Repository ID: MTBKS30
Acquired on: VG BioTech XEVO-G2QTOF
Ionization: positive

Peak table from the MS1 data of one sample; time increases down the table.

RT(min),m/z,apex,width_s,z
9.22,165.984,1.2e2,3,-
9.22,113.014,2.4e2,4,-
9.22,188.955,1.2e2,1,-
9.23,94.044,1.8e2,6,-
9.23,156.987,1.8e2,2,-
9.23,114.018,1.1e2,2,-
9.23,255.238,1.1e2,3,-
9.24,90.510,1.9e2,2,-
9.24,151.038,1.6e2,1,-
9.24,101.069,1.3e2,1,-
9.25,284.906,1.9e2,3,-
9.25,140.995,1.5e2,6,-
9.26,449.096,1.1e2,2,-
9.26,279.228,2.6e2,4,-
9.26,130.049,1.6e2,4,-
9.26,190.954,1.3e2,3,-
9.27,153.125,1.4e2,1,-
9.27,156.990,2.1e2,2,-
9.27,90.501,1.6e2,3,-
9.27,241.213,1.2e2,4,-
9.28,449.109,3.0e2,2,-
9.28,279.238,1.6e2,3,-
9.28,182.962,1.7e2,2,-
9.28,188.959,1.2e2,3,-
9.28,224.163,3.6e2,2,-
9.28,147.929,1.4e2,2,-
9.29,158.957,1.4e2,3,-
9.29,255.232,1.4e2,2,-
9.29,130.046,1.4e2,2,-
9.29,147.933,1.3e2,5,-
9.30,142.121,1.2e2,6,-
9.30,297.244,1.5e2,3,-
9.30,114.015,1.4e2,1,-
9.31,141.985,1.8e2,4,-
9.32,279.230,1.6e2,3,-
9.32,90.506,4.7e2,6,-
9.32,251.140,1.2e2,1,-
9.32,195.993,1.6e2,1,-
9.32,151.037,1.2e2,2,-
9.32,158.986,1.2e2,1,-
9.33,151.032,1.7e2,2,-
9.33,112.520,1.7e2,3,-
9.34,186.986,1.6e2,2,-
9.34,297.238,1.5e2,1,-
9.34,156.986,1.3e2,2,-
9.35,140.992,1.6e2,4,-
9.35,449.116,2.1e2,5,-
9.36,186.980,3.0e2,7,-
9.36,94.046,1.7e2,6,-
9.36,114.016,1.5e2,3,-
9.36,188.961,1.3e2,4,-
9.36,141.983,3.0e2,2,-
9.39,153.124,1.1e2,3,-
9.39,224.158,1.7e2,3,-
9.40,140.997,1.6e2,3,-
9.40,297.235,1.1e2,3,-
9.40,112.518,2.4e2,2,-
9.40,90.501,1.8e2,2,-
9.41,130.049,1.5e2,4,-
9.42,151.034,2.5e2,2,-
9.42,281.251,1.6e2,2,-
9.42,190.960,1.4e2,10,-
9.42,182.964,1.1e2,1,-
9.42,355.105,1.2e2,2,-
9.43,94.043,1.8e2,3,-
9.43,90.512,1.2e2,2,-
9.43,113.017,2.7e2,3,-
9.43,255.234,2.0e2,1,-
9.44,449.103,2.3e2,2,-
9.44,140.995,1.4e2,3,-
9.44,178.988,1.1e2,1,-
9.44,195.992,1.6e2,2,-
9.44,393.059,1.3e2,1,-
9.44,112.522,2.0e2,1,-
9.45,130.051,1.9e2,4,-
9.45,153.128,1.2e2,3,-
9.45,335.201,1.4e2,1,-
9.46,224.166,2.7e2,6,-
9.46,213.184,1.6e2,2,-
9.46,449.099,1.9e2,1,-
9.47,90.504,4.0e2,4,-
9.47,91.506,1.5e2,2,-
9.47,148.062,1.4e2,1,-
9.48,110.018,1.2e2,3,-
9.48,279.236,1.8e2,3,-
9.48,251.136,1.3e2,3,-
9.49,186.986,1.6e2,1,-
9.49,147.930,1.2e2,9,-
9.51,112.518,2.7e2,7,-
9.51,158.963,1.8e2,2,-
9.51,91.506,1.1e2,2,-
9.52,169.978,1.5e2,3,-
9.52,131.531,1.2e2,1,-
9.52,279.232,2.3e2,2,-
9.53,149.928,1.3e2,1,-
9.53,449.117,2.3e2,3,-
9.53,449.108,2.2e2,7,-
9.53,158.960,2.1e2,3,-
9.53,188.954,1.2e2,5,-
9.56,91.502,3.4e2,3,-
9.56,151.036,2.5e2,3,-
9.56,110.019,2.5e2,3,-
9.56,141.985,1.4e2,3,-
9.56,284.908,1.2e2,3,-
9.56,186.954,1.1e2,5,-
9.56,224.163,4.1e2,9,-
9.57,94.047,1.8e2,2,-
9.57,130.051,1.5e2,4,-
9.57,227.201,1.4e2,5,-
9.57,186.982,2.5e2,5,-
9.57,109.520,1.4e2,3,-
9.58,354.409,3.5e2,5,-
9.58,90.511,2.7e2,1,-
9.58,284.916,1.3e2,2,-
9.58,190.953,1.2e2,2,-
9.58,140.994,1.2e2,6,-
9.59,151.030,1.3e2,2,-
9.59,255.233,2.7e2,6,-
9.59,112.521,1.5e2,2,-
9.60,141.981,1.4e2,2,-
9.61,354.407,3.7e2,1,-
9.61,130.047,2.3e2,2,-
9.61,449.105,1.9e2,4,-
9.62,130.051,2.1e2,4,-
9.62,355.413,1.2e2,4,-
9.62,153.130,1.5e2,1,-
9.63,188.955,1.3e2,3,-
9.63,156.993,1.8e2,5,-
9.63,223.993,1.6e2,2,-
9.63,91.508,1.3e2,2,-
9.63,110.018,1.2e2,2,-
9.63,281.247,2.1e2,2,-
9.63,283.263,1.1e2,4,-
9.64,158.961,2.4e2,1,-
9.64,224.161,3.1e2,4,-
9.64,186.982,2.8e2,7,-
9.64,94.045,2.4e2,5,-
9.64,156.988,2.1e2,1,-
9.65,182.961,1.4e2,3,-
9.65,335.200,1.3e2,1,-
9.65,354.416,1.7e2,2,-
9.67,449.111,2.8e2,3,-
9.67,113.017,2.3e2,6,-
9.67,178.990,1.2e2,1,-
9.68,110.021,1.8e2,1,-
9.68,139.992,2.3e2,1,-
9.68,91.498,1.1e2,4,-
9.69,130.050,1.9e2,4,-
9.69,131.531,1.4e2,3,-
9.69,151.034,2.2e2,3,-
9.70,91.503,2.1e2,3,-
9.70,141.984,2.0e2,5,-
9.70,223.999,1.1e2,1,-
9.71,163.039,4.2e2,5,-
9.71,224.168,2.8e2,3,-
9.71,140.995,2.5e2,3,-
9.74,132.532,1.8e2,2,-
9.74,142.995,1.4e2,3,-
9.74,223.985,1.5e2,4,-
9.75,224.165,3.3e2,13,-
9.75,139.985,3.2e2,3,-
9.75,153.125,1.8e2,3,-
9.75,186.985,3.1e2,1,-
9.75,281.250,1.9e2,2,-
9.75,283.264,1.6e2,4,-
9.75,130.048,1.2e2,2,-
9.75,297.241,1.2e2,3,-
9.76,195.995,1.4e2,1,-
9.76,279.239,1.4e2,4,-
9.77,158.961,1.6e2,4,-
9.77,149.929,1.6e2,3,-
9.77,354.403,1.2e2,1,-
9.77,449.114,2.2e2,1,-
9.77,141.983,1.9e2,3,-
9.77,182.960,1.8e2,1,-
9.77,255.234,2.6e2,3,-
9.77,190.955,1.2e2,3,-
9.78,279.234,1.6e2,3,-
9.78,147.931,1.5e2,10,-
9.78,195.990,1.1e2,2,-
9.79,153.128,1.9e2,2,-
9.79,255.227,3.0e2,2,-
9.79,110.019,1.7e2,5,-
9.80,142.120,1.4e2,2,-
9.80,114.014,1.2e2,1,-
9.81,186.984,3.3e2,2,-
9.81,90.508,3.4e2,2,-
9.81,151.034,1.5e2,3,-
9.81,449.105,1.5e2,3,-
9.82,163.042,3.6e2,1,-
9.82,295.232,1.5e2,2,-
9.82,165.984,1.7e2,1,-
9.83,113.017,3.1e2,4,-
9.83,156.992,1.7e2,5,-
9.84,94.045,2.2e2,5,-
9.85,171.150,1.2e2,3,-
9.85,393.058,1.1e2,2,-
9.85,449.116,1.6e2,1,-
9.85,195.991,1.4e2,1,-
9.85,130.050,1.4e2,7,-
9.85,112.518,3.0e2,2,-
9.85,255.232,2.2e2,2,-
9.85,284.908,1.2e2,3,-
9.86,142.124,1.5e2,2,-
9.86,381.083,1.4e2,1,-
9.87,186.978,2.4e2,1,-
9.87,255.235,2.4e2,3,-
9.88,163.039,4.3e2,4,-
9.91,90.509,2.8e2,4,-
9.91,131.532,2.7e2,4,-
9.91,110.019,2.2e2,5,-
9.91,250.962,1.2e2,3,-
9.91,283.262,2.0e2,2,-
9.91,223.985,1.6e2,4,-
9.91,91.005,1.6e2,3,-
9.91,284.913,1.5e2,3,-
9.91,353.084,1.2e2,3,-
9.92,90.502,2.0e2,2,-
9.93,297.242,2.2e2,2,-
9.93,94.045,2.2e2,2,-
9.93,255.227,1.7e2,4,-
9.93,140.995,2.0e2,8,-
9.93,158.960,1.7e2,3,-
9.93,101.073,1.6e2,3,-
9.93,190.957,1.2e2,10,-
9.93,281.246,2.1e2,5,-
9.93,449.106,2.0e2,1,-
9.93,223.989,1.9e2,1,-
9.93,147.927,1.2e2,2,-
9.95,160.981,1.2e2,2,-
9.95,101.071,1.5e2,1,-
9.96,195.992,1.4e2,2,-
9.96,141.983,1.8e2,2,-
9.96,355.098,1.5e2,2,-
9.97,114.016,1.2e2,4,-
9.97,335.201,1.2e2,3,-
9.97,139.990,3.7e2,2,-
9.97,188.956,2.1e2,3,-
9.98,131.535,2.1e2,1,-
9.98,142.123,1.3e2,3,-
9.98,225.172,1.2e2,2,-
9.98,449.113,1.9e2,2,-
9.98,151.035,1.5e2,3,-
9.99,195.995,1.4e2,2,-
9.99,281.257,1.3e2,2,-
9.99,163.037,4.4e2,2,1
9.99,186.982,3.0e2,4,-
10.00,102.033,1.1e2,1,-
10.01,355.103,1.5e2,2,-
10.02,279.163,1.8e2,1,-
10.02,148.058,1.3e2,5,-
10.02,223.991,2.7e2,1,-
10.02,281.245,1.3e2,2,-
10.03,109.522,1.4e2,2,-
10.03,284.915,1.7e2,2,-
10.03,251.139,1.3e2,2,-
10.03,188.959,1.9e2,9,-
10.03,317.119,1.2e2,6,-
10.04,110.019,2.5e2,5,-
10.04,279.157,1.6e2,1,1
10.04,91.500,1.1e2,2,-
10.04,279.233,1.3e2,4,-
10.05,283.267,2.2e2,6,-
10.05,284.909,1.7e2,4,-
10.05,140.997,1.5e2,2,-
10.05,109.521,1.1e2,9,-
10.05,449.106,2.9e2,5,-
10.05,131.533,1.8e2,3,-
10.08,113.016,3.0e2,5,-
10.08,150.027,1.8e2,3,-
10.09,142.123,1.2e2,5,-
10.09,156.990,2.6e2,6,-
10.09,112.515,2.4e2,3,-
10.09,91.504,2.4e2,3,-
10.09,255.235,1.4e2,5,-
10.10,141.983,2.2e2,3,-
10.10,147.077,1.3e2,1,-
10.11,112.519,3.1e2,4,-
10.11,156.992,1.9e2,2,-
10.11,114.016,1.3e2,4,-
10.11,449.115,1.8e2,2,-
10.11,101.070,1.2e2,2,-
10.11,279.161,1.2e2,3,-
10.12,171.150,1.6e2,2,-
10.12,355.097,1.8e2,1,-
10.12,279.225,1.5e2,2,-
10.12,113.102,1.1e2,2,-
10.13,449.098,1.6e2,4,-
10.13,94.047,1.4e2,3,-
10.13,283.256,2.7e2,1,-
10.13,130.050,1.4e2,3,-
10.13,251.141,1.2e2,2,-
10.14,224.166,3.4e2,2,-
10.14,255.230,1.5e2,1,-
10.15,113.017,2.8e2,3,-
10.15,190.958,2.0e2,2,-
10.15,149.928,1.5e2,1,-
10.15,148.060,1.8e2,2,-
10.15,281.048,1.1e2,2,-
10.16,94.045,2.4e2,5,-
10.16,132.530,1.3e2,2,-
10.16,182.960,1.8e2,5,-
10.17,140.997,2.4e2,1,-
10.17,99.512,1.8e2,1,-
10.17,91.506,1.6e2,3,-
10.17,171.147,1.5e2,2,-
10.17,190.959,1.3e2,3,-
10.17,381.080,1.3e2,3,-
10.18,449.108,1.8e2,3,-
10.18,149.930,1.4e2,1,-
10.18,131.533,2.8e2,4,-
10.18,186.984,1.5e2,1,-
10.19,156.986,1.6e2,2,-
10.19,284.266,1.7e2,2,-
10.20,142.118,1.3e2,2,-
10.20,143.959,1.2e2,2,-
10.20,223.994,1.2e2,2,-
10.21,131.533,1.8e2,1,-
10.21,255.235,1.1e2,4,-
10.21,355.109,1.3e2,4,-
10.21,160.095,1.2e2,3,-
10.22,465.177,1.3e2,3,-
10.22,101.073,1.2e2,1,-
10.22,91.502,2.0e2,3,-
10.23,130.049,2.7e2,5,-
10.23,151.034,2.6e2,2,-
10.23,101.070,1.4e2,4,-
10.23,90.502,3.1e2,4,-
10.25,94.045,3.0e2,4,-
10.25,102.035,1.2e2,3,-
10.25,109.521,1.2e2,4,-
10.25,99.514,1.2e2,3,-
10.25,321.220,1.1e2,4,-
10.26,156.990,1.8e2,7,-
10.27,279.233,1.2e2,3,-
10.27,149.929,1.1e2,2,-
10.27,176.089,1.4e2,3,-
10.28,255.232,2.5e2,4,-
10.28,147.932,1.1e2,4,-
10.28,132.528,1.1e2,2,-
10.29,224.175,1.2e2,1,-
10.29,148.061,1.9e2,2,-
10.29,297.242,1.5e2,3,-
10.29,149.023,1.3e2,1,-
10.29,147.926,1.2e2,4,-
10.29,196.992,1.1e2,1,-
10.29,355.096,1.1e2,4,-
10.31,223.987,2.6e2,2,-
10.31,279.228,1.2e2,3,-
10.31,224.163,4.4e2,4,-
10.31,94.044,3.4e2,4,-
10.31,186.980,3.0e2,6,-
10.31,110.021,2.2e2,2,-
10.31,140.994,1.8e2,4,-
10.31,182.963,2.2e2,6,-
10.32,91.501,2.0e2,2,-
10.32,151.033,2.1e2,2,-
10.32,171.152,1.2e2,3,-
10.32,268.084,1.1e2,3,-
10.33,149.928,1.6e2,3,-
10.33,132.531,1.6e2,1,-
10.33,255.227,1.4e2,3,-
10.33,147.931,1.3e2,4,-
10.33,95.042,1.2e2,1,-
10.33,224.166,3.4e2,2,-
10.33,131.535,2.3e2,1,-
10.33,128.106,1.2e2,1,-
10.34,223.990,3.3e2,2,-
10.34,167.996,1.2e2,1,-
10.34,85.074,1.1e2,1,-
10.34,297.244,1.1e2,3,-
10.34,449.108,3.7e2,5,-
10.34,465.168,1.8e2,2,-
10.34,355.103,1.4e2,2,-
10.35,186.975,1.6e2,1,-
10.35,190.958,1.3e2,2,-
10.35,109.522,1.8e2,2,-
10.35,148.056,1.7e2,3,-
10.35,284.267,1.4e2,5,-
10.35,102.034,1.2e2,2,-
10.36,151.035,2.3e2,7,-
10.36,182.959,2.0e2,7,-
10.37,141.986,1.5e2,2,-
10.37,171.147,1.2e2,5,-
10.38,223.986,2.7e2,1,-
10.39,284.908,1.8e2,2,-
10.39,90.511,1.4e2,2,-
10.39,149.022,1.2e2,2,-
10.39,465.171,1.2e2,3,-
10.39,110.019,2.0e2,7,-
10.39,381.080,1.5e2,3,-
10.39,224.169,2.8e2,3,-
10.40,611.366,1.1e2,1,-
10.40,147.926,1.9e2,3,-
10.40,156.989,1.5e2,6,-
10.40,227.197,1.1e2,4,-
10.41,153.127,2.0e2,3,-
10.41,140.993,1.7e2,4,-
10.43,173.132,2.6e2,6,-
10.43,188.957,1.3e2,4,-
